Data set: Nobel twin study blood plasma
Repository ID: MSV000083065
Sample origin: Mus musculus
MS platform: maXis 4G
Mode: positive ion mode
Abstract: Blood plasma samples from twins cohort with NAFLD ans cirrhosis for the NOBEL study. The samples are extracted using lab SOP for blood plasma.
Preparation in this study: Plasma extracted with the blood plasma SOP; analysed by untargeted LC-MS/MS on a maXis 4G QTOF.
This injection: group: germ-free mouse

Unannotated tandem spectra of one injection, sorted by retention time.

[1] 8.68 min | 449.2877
* 111.0778  74
* 115.0360  65
* 140.9840  54
* 182.9533  69
* 183.0978  69
* 199.0143  76
* 200.9475  56
* 204.0120  112
* 223.0606  56
* 266.9802  74
* 273.0119  87
* 277.1445  78
* 293.1783  56
* 299.2205  72
* 311.0856  98
* 313.1542  76
* 319.8839  65
* 324.9307  58
* 328.1854  105
* 337.2068  72
* 343.1672  74
* 349.1599  54
* 349.3442  74
* 358.8627  65
* 360.9644  112
* 363.0081  58
* 365.1712  67
* 373.1946  72
* 379.2184  65
* 400.2468  67
* 404.2088  56
* 407.8547  63
* 409.1666  80
* 424.8914  87
* 447.2567  116
* 449.2886  999

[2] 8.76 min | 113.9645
* 76.0094  130
* 81.9971  104
* 90.9482  437
* 90.9879  125
* 91.0033  530
* 92.0010  107
* 96.0440  156
* 97.9697  78
* 100.0057  206
* 101.0072  327
* 104.0123  104
* 108.0154  159
* 109.9389  46
* 113.9634  999

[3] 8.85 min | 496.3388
* 104.1054  205
* 125.0032  221
* 129.0972  138
* 137.0994  110
* 151.1516  110
* 152.0810  101
* 181.0878  107
* 184.0746  999
* 185.0697  89
* 188.9690  123
* 209.0331  86
* 235.1396  95
* 276.9283  113
* 293.1454  215
* 303.0493  110
* 305.9828  83
* 316.9723  86
* 317.1316  98
* 327.0990  110
* 330.1233  123
* 332.8414  104
* 337.0980  89
* 346.1320  123
* 353.3028  101
* 360.8237  89
* 364.0898  92
* 377.2623  104
* 394.2527  89
* 407.9663  104
* 435.0367  80
* 447.1683  123
* 456.2417  86
* 456.2742  86
* 457.1882  120
* 473.2825  92
* 496.3373  723

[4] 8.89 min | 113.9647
* 80.9343  78
* 84.9594  100
* 87.0902  78
* 90.9494  695
* 91.0006  590
* 91.0264  113
* 91.9994  224
* 92.9971  75
* 99.0276  113
* 100.0085  199
* 100.9432  116
* 101.0053  124
* 109.0130  167
* 111.0019  137
* 113.9645  999

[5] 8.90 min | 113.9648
* 81.9965  291
* 90.9465  496
* 91.0021  999
* 92.0003  437
* 97.0643  132
* 100.9417  106
* 101.0084  103
* 113.9647  635

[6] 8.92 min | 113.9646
* 79.9958  88
* 81.9970  77
* 82.9911  51
* 90.0021  108
* 90.9502  737
* 91.0011  500
* 92.0014  299
* 92.9974  98
* 95.9832  77
* 97.0676  113
* 100.0082  306
* 101.0040  224
* 103.0117  93
* 108.9587  33
* 113.9651  999

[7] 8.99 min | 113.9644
* 82.0002  139
* 90.9502  251
* 91.0028  571
* 92.0014  477
* 94.0202  150
* 100.0063  366
* 101.0089  292
* 113.9661  999

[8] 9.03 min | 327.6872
* 83.0520  239
* 86.0956  210
* 95.0177  497
* 95.0875  190
* 96.9219  166
* 101.9422  166
* 109.0671  195
* 118.9225  219
* 121.0168  180
* 148.9003  175
* 158.0226  234
* 165.1692  224
* 167.0430  195
* 184.0757  497
* 184.8643  171
* 196.9352  190
* 201.8857  273
* 206.8411  200
* 232.9634  195
* 240.1008  999
* 248.9523  195
* 255.0785  185
* 256.0073  205
* 269.2697  195
* 279.1539  166
* 284.9812  190
* 291.1687  653
* 299.6754  443
* 301.1495  156
* 310.2648  161
* 323.2281  297
* 326.0252  336
* 327.6852  546

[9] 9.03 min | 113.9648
* 76.0708  53
* 81.9946  53
* 86.0587  121
* 90.9487  326
* 91.0013  385
* 91.9998  382
* 97.0650  40
* 100.0082  425
* 100.9462  177
* 103.0119  217
* 113.9644  999

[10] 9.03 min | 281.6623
* 86.0954  34
* 104.1070  32
* 118.9201  44
* 124.9998  59
* 135.1145  45
* 136.9411  52
* 141.0249  39
* 148.0356  39
* 154.9370  36
* 155.1445  38
* 157.0677  56
* 158.0999  34
* 159.8892  50
* 162.9441  101
* 178.0505  50
* 181.0291  82
* 184.0734  304
* 205.1982  38
* 216.9823  66
* 223.0922  32
* 233.9848  34
* 239.2418  42
* 240.0713  38
* 240.1010  999
* 241.1063  58
* 247.2427  42

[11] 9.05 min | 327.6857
* 77.0090  516
* 86.0967  316
* 98.9847  333
* 104.1045  308
* 123.0812  291
* 125.0002  791
* 141.1337  333
* 164.9654  258
* 181.0289  275
* 184.0752  999
* 185.0564  333
* 194.9794  275
* 195.9314  283
* 197.0806  308
* 203.0752  358
* 240.0948  483
* 252.1385  333
* 261.9414  283
* 285.2743  608
* 291.1735  275
* 294.1168  291
* 294.9435  308
* 298.1537  275
* 299.6742  616
* 302.6683  291
* 303.0979  425
* 303.2696  275
* 307.1748  358
* 307.2087  308
* 307.6643  549
* 310.2939  266
* 311.3098  491
* 318.6790  599
* 323.2278  425
* 326.1608  275
* 327.6810  882

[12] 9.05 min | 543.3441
* 85.0996  150
* 86.0969  467
* 104.0960  103
* 121.0301  99
* 125.0004  92
* 129.0723  77
* 146.9819  999
* 167.9672  101
* 184.0731  88
* 185.0782  79
* 192.0290  97
* 192.9204  101
* 192.9900  77
* 205.1123  121
* 216.9794  90
* 218.8461  75
* 240.1041  114
* 240.8157  81
* 241.1121  81
* 253.1377  108
* 278.0352  79
* 307.0544  112
* 325.0400  77
* 341.3047  533
* 342.3118  150
* 383.2114  75
* 402.2239  92
* 403.1913  92
* 428.7635  101
* 440.3186  88
* 472.2346  81
* 487.2780  565
* 488.2771  110
* 498.4854  260
* 541.5531  86
* 543.3475  440
